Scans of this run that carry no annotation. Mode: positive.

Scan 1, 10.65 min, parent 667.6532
147.1171 37
161.1327 44
243.2113 30
369.3520 808
370.3555 999

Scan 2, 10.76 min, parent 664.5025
88.1129 81
102.1293 115
135.1180 34
277.2184 51
367.3370 65
369.3526 999
377.2556 101
383.1440 48
440.2105 51
495.2712 142
496.2698 303
551.3278 84
552.3313 228
562.3984 48
563.3978 102
563.4146 88
567.4487 39
576.4128 43
577.3545 31
577.4197 432
604.4175 36
607.4052 50
608.3945 417
629.5366 683
629.6713 33
646.5507 74
646.6385 41
647.4315 229
647.5390 210
647.5716 49

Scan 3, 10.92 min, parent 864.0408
536.4965 34
561.5244 73
562.5297 208
563.5394 511
564.5411 914
565.5543 295
566.5562 596
575.5190 31
576.5036 48
576.5285 34
577.5143 77
578.5206 206
589.5568 327
590.5580 999
591.5712 41
592.5599 55
603.5295 59
604.5254 51
604.5474 67
618.5810 55
846.7994 371

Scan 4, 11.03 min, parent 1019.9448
369.3508 330
651.6002 14
731.6732 18
737.6914 39
937.7658 12
937.8130 129
961.8224 13
1019.9418 999

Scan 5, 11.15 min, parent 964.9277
88.1128 141
369.3503 20
619.6013 141
623.5081 19
649.5140 20
656.5016 20
665.5985 18
882.7546 16
899.8085 34
929.7885 19
947.8332 47
961.7445 27
964.9181 999

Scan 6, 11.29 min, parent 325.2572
88.1135 999
102.1301 36
111.0544 33
180.1790 34
196.1517 50
208.1735 117
223.1058 75
238.1567 194
240.1705 80
242.1877 157
265.1739 51
283.1622 104
283.1801 62
308.1707 31
308.2574 39
325.2608 873

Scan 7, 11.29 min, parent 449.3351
59.0628 410
88.1137 62
102.1290 75
348.2091 14
362.2224 39
371.2442 15
387.0793 19
389.2580 19
413.1945 16
449.3393 999

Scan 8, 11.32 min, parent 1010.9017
203.1772 6
269.2195 7
287.2372 13
339.2847 13
341.3115 5
425.4115 5
597.4803 9
625.5144 47
663.6315 33
687.6243 6
689.6424 148
691.6590 38
709.5991 8
711.6188 38
713.6415 8
737.6302 8
737.6502 7
928.8304 11
993.8897 66
1007.6953 7
1010.9103 999

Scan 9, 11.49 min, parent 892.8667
262.2505 22
323.0957 37
549.4872 47
551.5062 18
575.3778 96
577.5177 103
577.5407 28
591.5695 119
593.5849 527
603.4099 25
605.5435 23
607.5667 32
619.5428 17
619.5978 545
621.6119 137
635.6193 25
647.6329 58
649.6152 42
760.6046 28
799.6284 23
815.5980 20
827.6593 263
832.9586 36
834.6071 33
857.7078 318
875.7159 80
875.8522 89
875.9056 17
892.8599 999

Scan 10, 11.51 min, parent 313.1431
88.1131 42
91.0556 694
102.1299 59
105.0294 63
149.0232 999
205.0845 309
212.1375 31
239.0697 40
252.9892 35
269.0358 120
296.1935 68
313.1450 602

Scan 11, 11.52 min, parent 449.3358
59.0622 457
88.1144 26
102.1283 34
350.3387 25
449.3397 999

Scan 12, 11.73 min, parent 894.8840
551.5033 53
579.5338 104
593.5862 335
607.5681 34
621.6167 999
877.8571 123
894.8759 654

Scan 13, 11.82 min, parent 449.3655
59.0629 999
88.1140 39
102.1285 70

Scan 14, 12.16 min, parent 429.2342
88.1133 497
89.1157 98
102.1290 454
103.1308 175
137.0962 66
149.0945 95
163.1110 159
165.0910 999
177.0891 88
191.1059 108
205.1222 175
219.1397 71
342.1987 74
368.9714 185
369.1346 135
369.1981 100
371.1661 220
383.3311 141

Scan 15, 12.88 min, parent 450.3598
59.0628 999
60.0655 98
60.0828 130
88.1133 364
102.1290 123
149.0226 71
203.0512 71
365.1058 978
367.1956 31
391.2845 79
415.2262 58
433.2287 39

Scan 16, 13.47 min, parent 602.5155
88.1128 999
133.0856 48
212.1175 138
415.2545 40
416.2565 90
417.2601 141
441.3878 43
525.2241 56
537.2518 36
585.4297 38

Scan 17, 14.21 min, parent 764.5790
88.1135 6
102.1280 103
184.0716 7
413.2669 8
579.5341 105
617.1749 6
764.5714 999

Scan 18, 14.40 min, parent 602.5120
88.1128 999
133.0877 51
178.1128 32
212.1178 163
385.3192 37
416.2518 89
417.2622 180
525.2164 43
537.2448 55
585.4321 65

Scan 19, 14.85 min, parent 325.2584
84.0830 45
88.1129 999
196.1443 30
204.9395 41
208.1691 77
223.1062 75
224.1738 41
238.1547 142
242.1845 133
264.9541 53
264.9925 116
265.0387 32
283.1722 47
308.2566 55

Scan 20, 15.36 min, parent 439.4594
59.0625 30
88.1130 999
89.1173 40
102.1290 116
239.1414 46
269.1610 40
319.0077 35
319.1891 35
338.2105 58
352.1970 76
352.2253 87
352.3579 211
357.1477 76
365.1078 40
379.1353 31
379.2104 82
404.3198 40
421.2505 65
421.2964 42
421.3412 65
422.2139 51
422.3544 57
439.4618 819

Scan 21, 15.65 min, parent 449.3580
59.0628 999
102.1282 41

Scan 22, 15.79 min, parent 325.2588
84.0815 42
88.1130 999
102.1288 32
127.0861 44
181.0581 36
196.1424 33
208.1683 71
223.1070 65
238.1539 157
242.1473 33
242.1856 138
264.9867 103
265.0094 31
308.2548 41

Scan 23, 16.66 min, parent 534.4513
88.1131 381
102.1293 65
143.0152 77
143.1174 97
144.0171 44
144.1180 47
145.0131 105
329.2273 30
330.2192 90
331.2131 212
397.0454 129
413.2621 76
427.0798 32
439.1257 140
474.1849 46
474.2750 97
499.2268 42
517.2260 85
517.3543 35
517.4147 943
534.4445 999

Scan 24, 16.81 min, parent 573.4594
59.0630 156
88.1139 16
102.1258 11
132.1409 7
355.2849 8
356.2833 11
412.3505 15
413.2602 14
415.2758 46
440.3795 7
453.1764 30
453.1972 7
513.1406 8
513.1774 18
513.2081 10
513.2347 29
513.2765 5
538.3215 11
555.3220 5
573.4644 999

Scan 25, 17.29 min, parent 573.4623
59.0628 154
88.1126 10
102.1273 7
355.2856 6
356.2880 13
384.3156 21
412.3409 7
414.2672 9
415.2494 7
415.2733 29
453.1804 37
453.2121 9
513.1776 33
513.2162 10
513.2408 29
513.2664 24
538.4901 19
556.4167 33
573.4634 999

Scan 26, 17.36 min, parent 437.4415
88.1132 999
102.1282 45
149.0229 152
150.0266 72
167.0348 33
256.9648 169
317.0208 32
350.2173 46
350.3428 143
377.1960 166
377.2454 71
392.2880 226
420.3211 45
437.4462 708

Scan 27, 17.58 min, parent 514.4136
88.1129 524
100.1141 24
102.1292 36
116.1433 24
133.0864 18
327.1968 23
328.2050 67
329.2009 31
329.2143 20
413.2652 452
429.2405 21
497.3222 27
497.3952 63
497.4607 31
514.4157 999

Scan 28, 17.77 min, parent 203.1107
82.9988 997
101.0087 752
101.9497 38
102.0915 43
102.1281 80
111.0032 47
143.0184 159
143.0549 999
161.0663 55
203.1121 395

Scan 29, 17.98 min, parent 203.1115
82.9984 971
101.0090 679
102.0941 45
111.0045 51
125.0445 31
143.0184 148
143.0550 999
161.0627 58
203.1118 305

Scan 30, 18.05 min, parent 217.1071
54.9894 50
98.9768 999
114.9192 77
118.0862 59
157.0164 377
157.0542 34
158.1110 45
172.9571 36
173.0899 83
174.9331 48
217.1031 570

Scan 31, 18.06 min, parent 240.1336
84.0840 38
85.0410 282
88.1200 18
115.0149 52
127.0856 582
128.0312 22
139.0432 29
153.1015 24
155.1189 24
163.0748 25
164.0816 31
179.9899 52
180.9745 29
180.9833 57
181.0992 39
195.1240 34
198.0891 109
198.1234 53
198.1401 55
198.1639 20
223.1182 72
240.1334 999

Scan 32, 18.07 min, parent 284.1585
88.1128 999
99.0164 74
102.1261 47
102.9688 265
103.9758 95
114.9614 140
127.0858 116
141.0961 92
143.1557 67
155.0774 89
156.0616 78
158.1181 47
161.0989 79
162.9878 48
163.0248 111
163.9930 119
164.0268 60
171.0203 61
183.0677 63
183.1183 88
197.1014 142
197.1216 223
199.1812 66
201.1224 132
201.1635 79
214.1514 114
225.1239 124
225.1536 70
239.1318 115
239.1595 43
242.1443 80
242.1779 102
249.1479 93
267.1370 183
267.1493 122
267.2208 61

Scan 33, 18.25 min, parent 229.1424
55.0555 125
59.0628 243
81.0677 101
83.0874 83
85.0416 104
86.0311 65
88.1116 165
95.9662 83
100.1140 105
102.0913 135
111.0445 59
127.0865 673
127.9564 278
128.0365 143
128.0719 191
128.0917 56
128.9607 112
131.0803 64
145.0651 68
145.0981 68
168.9792 164
169.0146 73
169.0850 91
169.0960 164
169.1361 219
170.0919 137
170.9688 55
176.1523 93
187.1066 250
187.1435 999
211.0992 102
211.1273 102
211.1369 265
212.1048 61
212.1382 164
212.1680 61

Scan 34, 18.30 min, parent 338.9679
88.1128 33
98.9760 329
102.1278 50
114.9172 27
127.0872 22
154.9317 54
157.0558 21
158.9070 30
158.9958 422
159.0324 145
159.0681 34
172.9440 25
172.9787 25
174.9391 72
180.9774 103
198.9549 20
214.9496 33
216.9830 55
218.9250 54
218.9524 37
219.0180 190
219.0537 186
219.0905 54
237.0100 40
238.1544 33
256.1302 30
256.9628 663
278.9497 42
279.0432 30
279.0732 64
279.1098 46
279.1439 31
280.9688 32
338.9667 999

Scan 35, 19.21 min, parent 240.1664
84.0819 46
85.0410 504
88.1129 32
127.0864 999
149.0223 37
153.1029 33
180.9781 135
195.1218 49
198.0878 134
198.1234 74
223.1174 71
223.1522 48

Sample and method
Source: Rattus norvegicus
Treatment: untrained control
Method: RP LC-QTOF
Sex: Male
Material: plasma
Strain: low capacity runner (LCR)
Time: 4 week of age
Project: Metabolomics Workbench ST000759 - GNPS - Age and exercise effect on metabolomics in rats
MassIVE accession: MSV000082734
